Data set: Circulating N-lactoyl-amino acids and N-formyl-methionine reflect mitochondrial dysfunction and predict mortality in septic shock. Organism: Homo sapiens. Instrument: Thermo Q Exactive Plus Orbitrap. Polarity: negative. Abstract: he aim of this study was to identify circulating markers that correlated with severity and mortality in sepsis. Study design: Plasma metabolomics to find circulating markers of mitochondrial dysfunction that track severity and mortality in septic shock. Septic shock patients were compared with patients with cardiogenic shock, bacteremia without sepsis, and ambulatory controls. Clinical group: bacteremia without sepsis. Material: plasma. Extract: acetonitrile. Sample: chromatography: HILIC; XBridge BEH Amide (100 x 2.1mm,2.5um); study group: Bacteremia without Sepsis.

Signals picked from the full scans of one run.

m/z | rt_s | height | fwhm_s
277.978 | 201 | 4.3e4 | 7
194.906 | 201 | 3.5e4 | 7
330.919 | 203 | 3.9e5 | 11
346.092 | 203 | 3.2e5 | 7
310.116 | 203 | 2.6e5 | 7
197.958 | 203 | 2.0e5 | 25
329.923 | 203 | 9.9e4 | 10
253.019 | 203 | 8.6e4 | 12
180.972 | 203 | 6.5e4 | 12
259.921 | 203 | 6.3e4 | 16
311.912 | 203 | 5.3e4 | 7
222.991 | 203 | 3.4e4 | 18
245.078 | 204 | 6.0e5 | 10
258.921 | 204 | 2.6e5 | 22
385.028 | 204 | 9.4e4 | 9
282.052 | 204 | 8.2e4 | 8
276.055 | 204 | 3.9e4 | 7
172.958 | 205 | 6.9e4 | 18
305.099 | 205 | 5.1e4 | 9
193.013 | 206 | 1.5e5 | 10
276.932 | 206 | 9.4e4 | 18
232.925 | 206 | 6.0e4 | 16
286.912 | 206 | 4.4e4 | 14
114.031 | 207 | 2.7e5 | 10
97.005 | 207 | 1.6e5 | 10
195.011 | 207 | 7.0e4 | 7
137.036 | 209 | 1.7e5 | 12
293.055 | 209 | 1.0e5 | 9
257.925 | 209 | 5.2e4 | 18
248.024 | 209 | 4.0e4 | 10
158.034 | 209 | 3.7e4 | 7
124.991 | 210 | 7.4e5 | 5
217.062 | 210 | 6.0e4 | 16
619.289 | 211 | 5.8e5 | 6
151.040 | 211 | 1.5e5 | 29
621.305 | 211 | 8.9e4 | 6
599.321 | 211 | 8.3e4 | 6
597.305 | 212 | 1.1e5 | 5
199.954 | 212 | 1.0e5 | 27
411.108 | 212 | 3.8e4 | 6
296.100 | 212 | 3.4e4 | 11
215.015 | 214 | 7.7e5 | 7
595.289 | 214 | 4.3e5 | 6
217.012 | 214 | 2.5e5 | 7
332.077 | 214 | 6.0e4 | 9
239.060 | 214 | 3.8e4 | 7
694.000 | 214 | 3.3e4 | 10
283.012 | 214 | 3.3e4 | 5
152.058 | 214 | 3.3e4 | 9
124.063 | 214 | 3.2e4 | 6
515.286 | 215 | 5.7e4 | 5
278.055 | 215 | 4.7e4 | 6
944.012 | 215 | 3.2e4 | 15
180.053 | 216 | 5.6e5 | 7
262.620 | 216 | 2.4e5 | 6
325.093 | 216 | 1.2e5 | 6
193.979 | 216 | 1.2e5 | 26
195.114 | 216 | 6.4e4 | 7
526.248 | 216 | 6.3e4 | 7
216.029 | 216 | 3.9e4 | 7
350.088 | 217 | 3.1e5 | 10
74.940 | 217 | 1.2e5 | 23
183.052 | 217 | 7.3e4 | 9
293.066 | 217 | 4.5e4 | 6
328.484 | 217 | 3.6e4 | 15
302.928 | 217 | 3.4e4 | 14
106.059 | 219 | 6.7e5 | 7
167.035 | 219 | 2.2e5 | 17
252.088 | 219 | 2.1e5 | 7
462.177 | 219 | 9.1e4 | 8
264.626 | 219 | 7.4e4 | 5
106.923 | 219 | 6.0e4 | 21
313.093 | 219 | 5.4e4 | 5
465.249 | 219 | 4.2e4 | 6
218.941 | 219 | 3.2e4 | 15
694.666 | 219 | 3.1e4 | 16
72.943 | 220 | 5.3e5 | 23
139.985 | 220 | 4.0e5 | 11
127.051 | 220 | 3.6e5 | 6
87.973 | 220 | 2.7e5 | 27
462.286 | 220 | 1.3e5 | 6
611.380 | 220 | 1.0e5 | 8
335.102 | 220 | 9.6e4 | 11
108.920 | 220 | 7.0e4 | 21
138.988 | 220 | 5.3e4 | 14
160.842 | 221 | 7.1e5 | 5
129.056 | 221 | 6.8e5 | 23
128.035 | 221 | 6.5e5 | 10
197.068 | 221 | 6.5e5 | 12
131.035 | 221 | 6.0e5 | 13
70.946 | 221 | 5.3e5 | 24
264.101 | 221 | 4.5e5 | 6
126.031 | 221 | 4.1e5 | 16
261.008 | 221 | 4.1e5 | 8
197.808 | 221 | 3.9e5 | 8
140.976 | 221 | 3.6e5 | 24
288.779 | 221 | 3.2e5 | 18
195.811 | 221 | 2.9e5 | 8
119.045 | 221 | 2.8e5 | 12
173.082 | 221 | 2.8e5 | 10
302.115 | 221 | 2.8e5 | 6
89.970 | 221 | 2.6e5 | 24
159.066 | 221 | 2.5e5 | 11
164.836 | 221 | 2.4e5 | 5
136.010 | 221 | 2.0e5 | 10
195.976 | 221 | 1.9e5 | 23
72.993 | 221 | 1.9e5 | 28
199.805 | 221 | 1.8e5 | 7
108.030 | 221 | 1.7e5 | 11
215.010 | 221 | 1.5e5 | 81
124.040 | 221 | 1.4e5 | 13
429.241 | 221 | 1.2e5 | 6
517.221 | 221 | 1.2e5 | 5
125.946 | 221 | 1.2e5 | 21
245.093 | 221 | 1.1e5 | 6
179.035 | 221 | 1.0e5 | 5
201.113 | 221 | 9.5e4 | 7
197.973 | 221 | 9.5e4 | 27
123.949 | 221 | 9.3e4 | 23
99.926 | 221 | 9.0e4 | 24
140.035 | 221 | 6.1e4 | 12
120.049 | 221 | 6.0e4 | 10
121.044 | 221 | 5.1e4 | 5
116.035 | 222 | 6.7e5 | 12
286.115 | 222 | 6.5e5 | 7
88.004 | 222 | 5.6e5 | 12
196.029 | 222 | 5.6e5 | 7
151.007 | 222 | 5.6e5 | 6
112.999 | 222 | 5.4e5 | 12
158.082 | 222 | 5.3e5 | 6
144.067 | 222 | 4.3e5 | 7
112.986 | 222 | 4.1e5 | 15
105.019 | 222 | 4.0e5 | 11
222.077 | 222 | 3.6e5 | 6
145.051 | 222 | 3.5e5 | 11
187.098 | 222 | 2.6e5 | 10
357.083 | 222 | 2.6e5 | 6
130.051 | 222 | 2.1e5 | 13
174.077 | 222 | 2.1e5 | 6
248.096 | 222 | 2.1e5 | 6
143.035 | 222 | 2.0e5 | 8
103.075 | 222 | 1.8e5 | 8
240.984 | 222 | 1.7e5 | 5
138.002 | 222 | 1.5e5 | 6
123.048 | 222 | 1.5e5 | 11
112.015 | 222 | 1.5e5 | 24
128.072 | 222 | 1.3e5 | 7
123.056 | 222 | 1.2e5 | 6
290.776 | 222 | 1.2e5 | 17
157.051 | 222 | 1.1e5 | 10
216.019 | 222 | 1.0e5 | 6
223.027 | 222 | 9.9e4 | 10
88.041 | 222 | 9.7e4 | 18
185.082 | 222 | 9.7e4 | 15
171.066 | 222 | 9.6e4 | 19
193.050 | 222 | 8.6e4 | 5
121.033 | 222 | 6.7e4 | 7
172.062 | 223 | 7.8e5 | 6
129.036 | 223 | 7.4e5 | 5
79.957 | 223 | 7.1e5 | 5
159.030 | 223 | 6.4e5 | 6
93.997 | 223 | 5.9e5 | 5
134.013 | 223 | 5.8e5 | 10
275.023 | 223 | 5.4e5 | 6
103.044 | 223 | 5.2e5 | 5
161.082 | 223 | 5.0e5 | 5
142.051 | 223 | 4.9e5 | 15
105.053 | 223 | 4.8e5 | 6
103.037 | 223 | 4.4e5 | 6
275.095 | 223 | 4.2e5 | 6
77.016 | 223 | 4.2e5 | 16
103.043 | 223 | 4.1e5 | 5
74.025 | 223 | 3.8e5 | 17
283.264 | 223 | 3.7e5 | 17
144.030 | 223 | 3.5e5 | 6
183.139 | 223 | 3.4e5 | 5
98.036 | 223 | 3.2e5 | 10
145.014 | 223 | 3.1e5 | 6
196.048 | 223 | 3.0e5 | 5
106.981 | 223 | 2.9e5 | 5
224.057 | 223 | 2.7e5 | 5
125.991 | 223 | 2.6e5 | 6
127.015 | 223 | 2.6e5 | 16
281.249 | 223 | 2.3e5 | 18
279.233 | 223 | 2.2e5 | 12
217.086 | 223 | 2.2e5 | 5
139.017 | 223 | 2.1e5 | 7
103.035 | 223 | 1.9e5 | 5
242.997 | 223 | 1.9e5 | 6
128.040 | 223 | 1.9e5 | 5
347.048 | 223 | 1.7e5 | 7
132.055 | 223 | 1.7e5 | 5
250.024 | 223 | 1.6e5 | 6
173.046 | 223 | 1.6e5 | 6
361.151 | 223 | 1.6e5 | 10
103.045 | 223 | 1.5e5 | 5
433.045 | 223 | 1.4e5 | 6
137.024 | 223 | 1.4e5 | 18
186.114 | 223 | 1.4e5 | 5
269.212 | 223 | 1.3e5 | 24
301.043 | 223 | 1.3e5 | 10
152.002 | 223 | 1.2e5 | 7
189.004 | 223 | 1.1e5 | 10
339.109 | 223 | 1.1e5 | 5
152.035 | 223 | 1.0e5 | 7
114.056 | 223 | 9.5e4 | 14
278.113 | 223 | 9.3e4 | 5
188.093 | 223 | 9.2e4 | 7
99.045 | 223 | 9.1e4 | 7
295.808 | 223 | 9.0e4 | 157
171.103 | 223 | 8.4e4 | 39
297.243 | 223 | 8.1e4 | 16
353.089 | 223 | 7.9e4 | 7
157.062 | 223 | 7.8e4 | 8
216.088 | 223 | 7.1e4 | 5
349.044 | 223 | 6.5e4 | 5
253.218 | 223 | 6.5e4 | 15
145.087 | 223 | 6.4e4 | 7
123.020 | 223 | 6.3e4 | 11
127.076 | 223 | 5.8e4 | 15
141.031 | 223 | 5.6e4 | 35
126.020 | 223 | 4.8e4 | 16
164.035 | 223 | 4.6e4 | 7
180.034 | 225 | 6.4e5 | 5
158.046 | 225 | 6.1e5 | 6
207.014 | 225 | 5.4e5 | 13
115.040 | 225 | 5.2e5 | 12
287.123 | 225 | 4.0e5 | 6
249.061 | 225 | 3.3e5 | 6
234.081 | 225 | 3.2e5 | 6
253.083 | 225 | 3.2e5 | 6
251.021 | 225 | 2.9e5 | 7
284.991 | 225 | 2.5e5 | 7
182.950 | 225 | 2.2e5 | 7
112.040 | 225 | 1.5e5 | 11
157.087 | 225 | 1.3e5 | 17
122.025 | 225 | 1.2e5 | 49
210.033 | 225 | 1.1e5 | 5
297.027 | 225 | 1.1e5 | 7
274.098 | 225 | 1.1e5 | 5
137.987 | 225 | 1.0e5 | 7
159.103 | 225 | 8.5e4 | 17
92.975 | 225 | 7.3e4 | 28
91.051 | 225 | 6.8e4 | 30
113.061 | 225 | 6.4e4 | 21
259.130 | 225 | 5.3e4 | 6
199.098 | 225 | 4.3e4 | 11
110.036 | 226 | 2.1e5 | 7
107.050 | 226 | 1.9e5 | 6
243.045 | 226 | 1.8e5 | 5
328.998 | 226 | 1.7e5 | 11
139.051 | 226 | 1.6e5 | 13
267.035 | 226 | 1.5e5 | 6
243.160 | 226 | 1.3e5 | 8
509.239 | 226 | 1.2e5 | 12
187.061 | 226 | 1.0e5 | 15
406.976 | 226 | 1.0e5 | 5
523.254 | 226 | 9.3e4 | 6
359.135 | 226 | 8.9e4 | 11
118.041 | 226 | 7.8e4 | 25
328.002 | 226 | 7.7e4 | 11
253.145 | 226 | 5.9e4 | 16
303.012 | 226 | 5.8e4 | 11
127.040 | 226 | 5.6e4 | 22
100.004 | 227 | 7.3e5 | 7
500.279 | 227 | 5.8e5 | 6
305.055 | 227 | 5.6e5 | 7
164.023 | 227 | 5.4e5 | 7
479.229 | 227 | 4.6e5 | 10
230.023 | 227 | 3.3e5 | 6
93.035 | 227 | 3.2e5 | 5
236.103 | 227 | 2.7e5 | 7
345.156 | 227 | 2.6e5 | 7
232.088 | 227 | 2.3e5 | 9
391.209 | 227 | 2.0e5 | 10
259.013 | 227 | 1.9e5 | 7
150.056 | 227 | 1.9e5 | 7
369.083 | 227 | 1.5e5 | 12
206.017 | 227 | 1.4e5 | 13
337.058 | 227 | 1.3e5 | 10
228.088 | 227 | 1.0e5 | 5
307.119 | 227 | 9.6e4 | 10
235.107 | 227 | 5.2e4 | 5
136.052 | 227 | 5.2e4 | 19
217.108 | 228 | 2.8e5 | 7
267.045 | 228 | 2.8e5 | 7
163.007 | 228 | 2.5e5 | 10
303.002 | 228 | 2.1e5 | 7
204.088 | 228 | 2.0e5 | 6
312.909 | 228 | 1.6e5 | 10
226.024 | 228 | 1.5e5 | 9
168.041 | 228 | 1.4e5 | 5
130.087 | 228 | 1.2e5 | 10
248.064 | 228 | 1.0e5 | 15
325.166 | 228 | 9.4e4 | 5
141.019 | 228 | 9.4e4 | 5
136.040 | 228 | 9.0e4 | 11
96.960 | 228 | 8.6e4 | 9
153.019 | 228 | 8.1e4 | 10
223.055 | 228 | 7.6e4 | 5
314.905 | 228 | 7.6e4 | 6
208.062 | 228 | 7.4e4 | 8
289.189 | 228 | 7.0e4 | 5
143.131 | 228 | 6.1e4 | 5
539.250 | 229 | 8.0e5 | 6
116.929 | 229 | 7.0e5 | 21
135.895 | 229 | 6.6e5 | 20
210.932 | 229 | 3.8e5 | 9
160.936 | 229 | 3.8e5 | 6
100.023 | 229 | 3.3e5 | 6
132.900 | 229 | 2.9e5 | 21
157.027 | 229 | 2.7e5 | 11
242.044 | 229 | 2.6e5 | 7
137.892 | 229 | 2.1e5 | 21
197.046 | 229 | 2.0e5 | 6
262.039 | 229 | 2.0e5 | 6
220.062 | 229 | 1.7e5 | 9
144.012 | 229 | 1.6e5 | 5
202.072 | 229 | 1.6e5 | 6
179.056 | 229 | 1.1e5 | 12
159.024 | 229 | 1.1e5 | 11
244.041 | 229 | 9.8e4 | 6
117.929 | 229 | 8.6e4 | 10
331.104 | 229 | 7.4e4 | 7
146.051 | 229 | 6.8e4 | 6
347.171 | 229 | 6.3e4 | 8
177.040 | 229 | 6.0e4 | 10
118.970 | 229 | 5.6e4 | 39
323.134 | 229 | 5.6e4 | 5
132.946 | 229 | 5.6e4 | 22
309.652 | 229 | 5.4e4 | 7
138.890 | 229 | 5.2e4 | 15
280.938 | 229 | 5.1e4 | 14
194.906 | 231 | 6.4e5 | 9
213.017 | 231 | 6.2e5 | 9
289.003 | 231 | 4.7e5 | 6
181.072 | 231 | 4.6e5 | 7
220.971 | 231 | 3.6e5 | 12
251.095 | 231 | 3.5e5 | 7
229.119 | 231 | 3.5e5 | 6
121.051 | 231 | 3.3e5 | 9
343.995 | 231 | 2.7e5 | 11
229.108 | 231 | 1.9e5 | 6
334.660 | 231 | 1.9e5 | 5
219.037 | 231 | 1.8e5 | 9
461.073 | 231 | 1.6e5 | 5
222.968 | 231 | 1.6e5 | 12
343.140 | 231 | 1.6e5 | 9
166.984 | 231 | 1.4e5 | 10
235.069 | 231 | 1.1e5 | 10
195.906 | 231 | 1.1e5 | 14
272.105 | 231 | 1.1e5 | 5
250.098 | 231 | 9.1e4 | 5
238.913 | 231 | 9.1e4 | 6
229.048 | 231 | 8.2e4 | 9
216.051 | 231 | 8.1e4 | 5
159.939 | 231 | 8.0e4 | 5
231.028 | 231 | 7.5e4 | 11
286.912 | 231 | 7.3e4 | 5
291.084 | 231 | 7.2e4 | 10
176.961 | 231 | 7.0e4 | 16
221.035 | 231 | 6.6e4 | 6
148.028 | 231 | 6.5e4 | 6
179.038 | 231 | 6.4e4 | 17
289.637 | 231 | 6.4e4 | 5
166.835 | 231 | 6.2e4 | 14
231.045 | 231 | 6.1e4 | 6
269.032 | 231 | 6.1e4 | 5
144.103 | 231 | 6.1e4 | 6
220.976 | 231 | 6.1e4 | 9
253.942 | 231 | 6.0e4 | 8
254.140 | 231 | 6.0e4 | 5
220.887 | 231 | 5.9e4 | 43
96.970 | 232 | 7.9e5 | 21
197.808 | 232 | 7.6e5 | 5
195.811 | 232 | 6.3e5 | 5
193.035 | 232 | 4.5e5 | 6
509.276 | 232 | 3.3e5 | 6
115.015 | 232 | 3.1e5 | 20
175.025 | 232 | 3.1e5 | 11
113.024 | 232 | 2.8e5 | 16
98.967 | 232 | 2.7e5 | 21
147.047 | 232 | 2.7e5 | 10
355.068 | 232 | 2.4e5 | 7
177.023 | 232 | 2.4e5 | 10
267.074 | 232 | 2.3e5 | 8
162.843 | 232 | 2.3e5 | 14
215.015 | 232 | 2.1e5 | 10
154.881 | 232 | 2.0e5 | 16
225.113 | 232 | 2.0e5 | 8
164.840 | 232 | 1.9e5 | 11
537.234 | 232 | 1.6e5 | 5
354.072 | 232 | 1.2e5 | 7
332.077 | 232 | 1.2e5 | 6
142.087 | 232 | 1.1e5 | 8
267.124 | 232 | 1.1e5 | 6
303.050 | 232 | 1.0e5 | 9
169.834 | 232 | 8.0e4 | 16
171.114 | 232 | 8.0e4 | 5
173.057 | 232 | 7.3e4 | 11
